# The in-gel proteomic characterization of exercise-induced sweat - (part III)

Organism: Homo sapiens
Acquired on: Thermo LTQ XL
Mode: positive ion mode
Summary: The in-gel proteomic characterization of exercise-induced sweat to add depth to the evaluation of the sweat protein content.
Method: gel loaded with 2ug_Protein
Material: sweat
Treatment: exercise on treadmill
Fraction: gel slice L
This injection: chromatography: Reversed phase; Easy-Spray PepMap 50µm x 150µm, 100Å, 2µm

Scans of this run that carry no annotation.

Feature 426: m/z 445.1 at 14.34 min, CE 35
moz 331.0; abundance 15.67
moz 341.1; abundance 17.81
moz 351.0; abundance 23.51
moz 368.8; abundance 7.93
moz 387.7; abundance 8.99
moz 399.1; abundance 9.13
moz 424.8; abundance 14.11
moz 426.9; abundance 100.00
moz 427.8; abundance 16.00
moz 429.1; abundance 94.38
moz 434.4; abundance 11.99
moz 435.5; abundance 37.99
moz 436.9; abundance 8.01
moz 444.9; abundance 28.49

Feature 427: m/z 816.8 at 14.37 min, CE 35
moz 680.8; abundance 25.68
moz 701.6; abundance 6.71
moz 702.8; abundance 85.30
moz 720.7; abundance 33.94
moz 722.4; abundance 35.67
moz 723.0; abundance 63.82
moz 740.5; abundance 19.80
moz 759.5; abundance 19.12
moz 793.9; abundance 28.27
moz 796.4; abundance 9.63
moz 797.6; abundance 38.82
moz 798.7; abundance 100.00
moz 801.1; abundance 12.39
moz 802.2; abundance 14.17

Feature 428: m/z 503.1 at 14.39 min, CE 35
moz 221.1; abundance 5.27
moz 281.1; abundance 100.00
moz 298.5; abundance 8.57
moz 341.1; abundance 13.02
moz 408.9; abundance 12.17
moz 415.1; abundance 28.25
moz 472.7; abundance 9.10
moz 473.6; abundance 8.80
moz 483.1; abundance 5.03
moz 484.9; abundance 35.38
moz 485.7; abundance 5.60
moz 492.6; abundance 11.71
moz 493.6; abundance 32.62
moz 502.9; abundance 9.78

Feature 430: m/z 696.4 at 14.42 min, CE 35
moz 226.2; abundance 3.16
moz 272.2; abundance 2.40
moz 463.5; abundance 2.81
moz 497.5; abundance 5.33
moz 522.4; abundance 3.37
moz 581.9; abundance 2.13
moz 601.9; abundance 4.93
moz 603.0; abundance 6.48
moz 618.5; abundance 4.45
moz 661.5; abundance 7.20
moz 662.6; abundance 9.52
moz 678.0; abundance 7.79
moz 678.6; abundance 88.48
moz 679.5; abundance 100.00

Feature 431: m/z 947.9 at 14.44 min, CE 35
moz 809.8; abundance 15.70
moz 810.9; abundance 81.49
moz 831.3; abundance 11.73
moz 833.0; abundance 34.52
moz 833.9; abundance 43.07
moz 851.9; abundance 20.57
moz 852.9; abundance 100.00
moz 853.8; abundance 68.99
moz 871.1; abundance 27.27
moz 890.6; abundance 21.83
moz 916.3; abundance 13.83
moz 929.5; abundance 55.57
moz 930.4; abundance 26.59
moz 931.3; abundance 14.79

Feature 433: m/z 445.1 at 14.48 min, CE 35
moz 331.0; abundance 10.83
moz 341.0; abundance 19.47
moz 350.9; abundance 17.16
moz 387.0; abundance 6.96
moz 398.8; abundance 4.05
moz 423.0; abundance 4.21
moz 424.8; abundance 4.27
moz 426.8; abundance 100.00
moz 427.9; abundance 16.31
moz 429.1; abundance 92.09
moz 433.7; abundance 4.36
moz 435.7; abundance 9.75
moz 436.7; abundance 12.62
moz 444.8; abundance 22.02

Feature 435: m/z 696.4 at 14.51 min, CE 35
moz 437.4; abundance 2.41
moz 463.4; abundance 2.63
moz 480.4; abundance 2.49
moz 497.3; abundance 5.62
moz 522.4; abundance 4.39
moz 601.7; abundance 2.97
moz 602.7; abundance 5.46
moz 618.5; abundance 3.86
moz 619.4; abundance 2.28
moz 661.5; abundance 6.60
moz 662.5; abundance 8.56
moz 677.9; abundance 8.31
moz 678.6; abundance 92.77
moz 679.5; abundance 100.00

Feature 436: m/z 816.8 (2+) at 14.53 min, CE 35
moz 681.0; abundance 34.81
moz 701.9; abundance 17.65
moz 702.9; abundance 100.00
moz 720.7; abundance 56.59
moz 722.0; abundance 31.64
moz 722.9; abundance 96.88
moz 740.9; abundance 21.73
moz 791.8; abundance 18.01
moz 792.4; abundance 19.09
moz 797.5; abundance 64.40
moz 798.7; abundance 70.41
moz 799.5; abundance 39.38
moz 800.6; abundance 33.01
moz 802.2; abundance 18.68

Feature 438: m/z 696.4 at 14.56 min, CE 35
moz 226.2; abundance 2.25
moz 480.5; abundance 2.55
moz 497.6; abundance 6.31
moz 522.5; abundance 2.44
moz 601.8; abundance 3.23
moz 602.8; abundance 6.19
moz 618.5; abundance 4.58
moz 619.7; abundance 2.99
moz 660.4; abundance 1.99
moz 661.5; abundance 6.18
moz 662.5; abundance 8.53
moz 678.0; abundance 7.87
moz 678.6; abundance 85.21
moz 679.5; abundance 100.00

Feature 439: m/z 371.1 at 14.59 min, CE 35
moz 129.0; abundance 2.50
moz 147.0; abundance 2.13
moz 258.9; abundance 3.26
moz 281.0; abundance 1.89
moz 282.0; abundance 4.10
moz 283.0; abundance 3.29
moz 340.7; abundance 3.61
moz 349.6; abundance 1.67
moz 352.2; abundance 2.58
moz 352.9; abundance 8.57
moz 355.2; abundance 100.00
moz 360.9; abundance 6.44
moz 362.0; abundance 6.38
moz 362.7; abundance 2.40

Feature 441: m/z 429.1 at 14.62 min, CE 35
moz 209.0; abundance 2.04
moz 293.0; abundance 8.26
moz 315.0; abundance 4.24
moz 318.9; abundance 7.01
moz 335.1; abundance 3.95
moz 341.1; abundance 100.00
moz 357.2; abundance 1.14
moz 357.8; abundance 1.81
moz 358.6; abundance 9.99
moz 371.7; abundance 4.60
moz 410.8; abundance 8.86
moz 411.8; abundance 1.01
moz 419.5; abundance 1.79
moz 420.4; abundance 1.85

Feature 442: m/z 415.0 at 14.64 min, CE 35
moz 301.1; abundance 3.03
moz 321.0; abundance 3.91
moz 327.0; abundance 100.00
moz 344.2; abundance 2.95
moz 344.9; abundance 11.49
moz 396.8; abundance 13.10
moz 399.1; abundance 3.61
moz 405.5; abundance 1.10
moz 414.9; abundance 1.15

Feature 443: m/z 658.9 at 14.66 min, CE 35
moz 447.4; abundance 11.38
moz 459.4; abundance 16.06
moz 544.3; abundance 31.47
moz 545.0; abundance 100.00
moz 561.5; abundance 14.49
moz 562.5; abundance 26.15
moz 564.0; abundance 10.57
moz 564.9; abundance 48.29
moz 581.9; abundance 11.11
moz 582.9; abundance 9.53
moz 638.9; abundance 15.00
moz 640.3; abundance 37.13
moz 641.3; abundance 19.13
moz 642.0; abundance 10.60

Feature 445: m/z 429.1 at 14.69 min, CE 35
moz 209.0; abundance 1.01
moz 293.0; abundance 10.14
moz 315.1; abundance 4.25
moz 319.0; abundance 6.57
moz 335.0; abundance 4.53
moz 341.1; abundance 100.00
moz 357.4; abundance 1.51
moz 358.6; abundance 12.14
moz 371.7; abundance 3.28
moz 398.6; abundance 1.59
moz 410.9; abundance 8.42
moz 412.0; abundance 1.29
moz 419.3; abundance 1.30
moz 420.1; abundance 2.63

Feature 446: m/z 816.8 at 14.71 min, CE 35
moz 702.8; abundance 100.00
moz 703.8; abundance 46.56
moz 720.8; abundance 33.84
moz 722.8; abundance 78.91
moz 723.9; abundance 30.57
moz 760.3; abundance 36.65
moz 790.2; abundance 41.41
moz 794.3; abundance 28.49
moz 796.4; abundance 54.49
moz 798.6; abundance 66.85
moz 799.3; abundance 34.77
moz 799.9; abundance 29.49
moz 800.7; abundance 27.39
moz 803.1; abundance 38.82

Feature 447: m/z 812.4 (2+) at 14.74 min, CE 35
moz 697.8; abundance 79.88
moz 698.7; abundance 17.31
moz 717.8; abundance 46.24
moz 719.0; abundance 49.51
moz 745.8; abundance 17.35
moz 754.6; abundance 15.78
moz 782.3; abundance 29.22
moz 790.4; abundance 24.40
moz 792.4; abundance 75.15
moz 793.3; abundance 19.89
moz 794.1; abundance 100.00
moz 794.8; abundance 78.86
moz 796.1; abundance 69.38
moz 797.6; abundance 38.79

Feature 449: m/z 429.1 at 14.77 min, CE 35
moz 209.0; abundance 1.20
moz 293.0; abundance 9.73
moz 315.1; abundance 3.41
moz 319.0; abundance 7.28
moz 325.1; abundance 1.18
moz 335.0; abundance 5.26
moz 341.1; abundance 100.00
moz 358.5; abundance 13.04
moz 371.7; abundance 3.13
moz 398.6; abundance 1.33
moz 410.4; abundance 1.23
moz 411.0; abundance 6.86
moz 419.7; abundance 2.85
moz 420.4; abundance 1.52

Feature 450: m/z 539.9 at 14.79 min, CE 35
moz 445.1; abundance 6.39
moz 446.1; abundance 13.76
moz 482.3; abundance 9.20
moz 491.5; abundance 9.12
moz 498.8; abundance 2.69
moz 509.7; abundance 3.88
moz 510.8; abundance 4.31
moz 520.0; abundance 3.37
moz 521.0; abundance 12.38
moz 522.0; abundance 39.99
moz 522.9; abundance 100.00
moz 529.6; abundance 6.60
moz 530.6; abundance 26.25
moz 531.4; abundance 9.89

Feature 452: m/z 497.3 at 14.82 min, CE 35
moz 175.2; abundance 20.50
moz 212.1; abundance 21.56
moz 226.2; abundance 17.77
moz 254.1; abundance 27.03
moz 255.2; abundance 77.78
moz 272.2; abundance 70.85
moz 305.2; abundance 17.04
moz 382.9; abundance 20.20
moz 394.3; abundance 17.25
moz 402.9; abundance 43.68
moz 439.8; abundance 15.27
moz 479.1; abundance 96.78
moz 480.3; abundance 100.00
moz 488.1; abundance 14.79

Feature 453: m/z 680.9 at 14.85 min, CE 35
moz 492.9; abundance 3.84
moz 565.9; abundance 2.94
moz 567.0; abundance 7.09
moz 585.7; abundance 4.23
moz 586.9; abundance 100.00
moz 603.6; abundance 2.84
moz 604.4; abundance 11.62
moz 644.7; abundance 3.51
moz 660.9; abundance 2.83
moz 662.2; abundance 14.73
moz 663.0; abundance 16.09
moz 663.7; abundance 2.50
moz 671.8; abundance 4.55
moz 680.6; abundance 2.86

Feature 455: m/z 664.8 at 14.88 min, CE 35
moz 548.9; abundance 11.98
moz 550.2; abundance 77.20
moz 551.0; abundance 97.75
moz 567.9; abundance 9.96
moz 568.8; abundance 19.84
moz 569.9; abundance 13.57
moz 570.9; abundance 68.41
moz 587.8; abundance 17.05
moz 588.8; abundance 25.32
moz 642.3; abundance 10.25
moz 645.9; abundance 44.82
moz 647.0; abundance 100.00
moz 655.4; abundance 29.71
moz 664.8; abundance 13.96

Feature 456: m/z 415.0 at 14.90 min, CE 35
moz 301.0; abundance 4.07
moz 320.9; abundance 3.52
moz 327.1; abundance 100.00
moz 344.8; abundance 12.88
moz 396.4; abundance 2.79
moz 397.1; abundance 9.02
moz 399.1; abundance 4.55
moz 405.6; abundance 1.60
moz 414.8; abundance 1.52

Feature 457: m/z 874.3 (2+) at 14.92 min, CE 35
moz 759.8; abundance 55.96
moz 760.8; abundance 11.57
moz 779.3; abundance 11.15
moz 779.9; abundance 31.37
moz 780.9; abundance 27.15
moz 808.1; abundance 9.12
moz 816.8; abundance 18.46
moz 827.7; abundance 9.44
moz 838.1; abundance 14.48
moz 851.9; abundance 30.91
moz 854.4; abundance 83.74
moz 855.8; abundance 100.00
moz 856.7; abundance 82.57
moz 857.6; abundance 28.27

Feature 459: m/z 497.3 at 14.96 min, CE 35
moz 175.2; abundance 20.56
moz 212.2; abundance 29.79
moz 226.1; abundance 27.86
moz 254.1; abundance 27.08
moz 255.2; abundance 73.14
moz 272.3; abundance 92.72
moz 305.3; abundance 20.09
moz 403.1; abundance 36.08
moz 478.3; abundance 20.34
moz 479.0; abundance 100.00
moz 479.6; abundance 21.62
moz 480.3; abundance 97.61
moz 487.7; abundance 24.11
moz 488.5; abundance 18.93

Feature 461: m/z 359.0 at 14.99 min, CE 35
moz 265.0; abundance 3.47
moz 268.1; abundance 6.85
moz 269.1; abundance 11.65
moz 270.0; abundance 13.96
moz 271.1; abundance 6.82
moz 287.1; abundance 3.38
moz 327.1; abundance 6.02
moz 329.1; abundance 3.02
moz 337.7; abundance 4.71
moz 341.0; abundance 100.00
moz 342.1; abundance 3.95
moz 350.0; abundance 6.05
moz 351.0; abundance 19.96
moz 359.0; abundance 5.33

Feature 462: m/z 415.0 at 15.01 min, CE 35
moz 300.9; abundance 2.90
moz 321.0; abundance 2.21
moz 327.0; abundance 100.00
moz 344.0; abundance 1.26
moz 344.7; abundance 12.50
moz 396.0; abundance 2.05
moz 397.0; abundance 11.77
moz 399.1; abundance 3.75
moz 405.4; abundance 1.53
moz 415.1; abundance 1.78

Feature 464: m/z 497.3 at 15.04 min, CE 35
moz 175.1; abundance 18.23
moz 212.2; abundance 28.00
moz 226.0; abundance 22.97
moz 254.1; abundance 24.77
moz 255.1; abundance 65.87
moz 272.3; abundance 67.48
moz 382.9; abundance 27.25
moz 394.3; abundance 20.48
moz 403.0; abundance 34.96
moz 478.4; abundance 25.71
moz 479.1; abundance 100.00
moz 480.3; abundance 92.09
moz 487.5; abundance 23.71
moz 488.3; abundance 21.34

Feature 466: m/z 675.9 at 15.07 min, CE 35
moz 561.1; abundance 45.48
moz 562.0; abundance 41.70
moz 580.3; abundance 33.76
moz 580.9; abundance 74.17
moz 582.0; abundance 82.03
moz 597.8; abundance 18.74
moz 598.6; abundance 20.57
moz 599.8; abundance 20.04
moz 618.3; abundance 21.29
moz 644.7; abundance 17.72
moz 656.0; abundance 23.73
moz 657.1; abundance 100.00
moz 658.2; abundance 64.26
moz 658.9; abundance 43.09

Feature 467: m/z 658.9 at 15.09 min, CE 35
moz 447.4; abundance 16.48
moz 459.3; abundance 21.98
moz 544.0; abundance 18.57
moz 544.9; abundance 100.00
moz 562.2; abundance 23.55
moz 563.0; abundance 11.81
moz 564.2; abundance 18.46
moz 564.9; abundance 51.61
moz 638.9; abundance 11.41
moz 640.1; abundance 34.94
moz 641.0; abundance 85.60
moz 641.9; abundance 15.01
moz 649.4; abundance 14.27
moz 658.8; abundance 11.83

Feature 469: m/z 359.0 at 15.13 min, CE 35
moz 264.9; abundance 5.77
moz 268.1; abundance 6.49
moz 269.1; abundance 13.62
moz 270.0; abundance 20.42
moz 271.0; abundance 8.06
moz 287.1; abundance 4.28
moz 288.1; abundance 4.35
moz 327.1; abundance 8.68
moz 338.0; abundance 4.67
moz 341.0; abundance 100.00
moz 342.0; abundance 5.60
moz 350.4; abundance 5.68
moz 351.1; abundance 6.51
moz 358.9; abundance 9.79
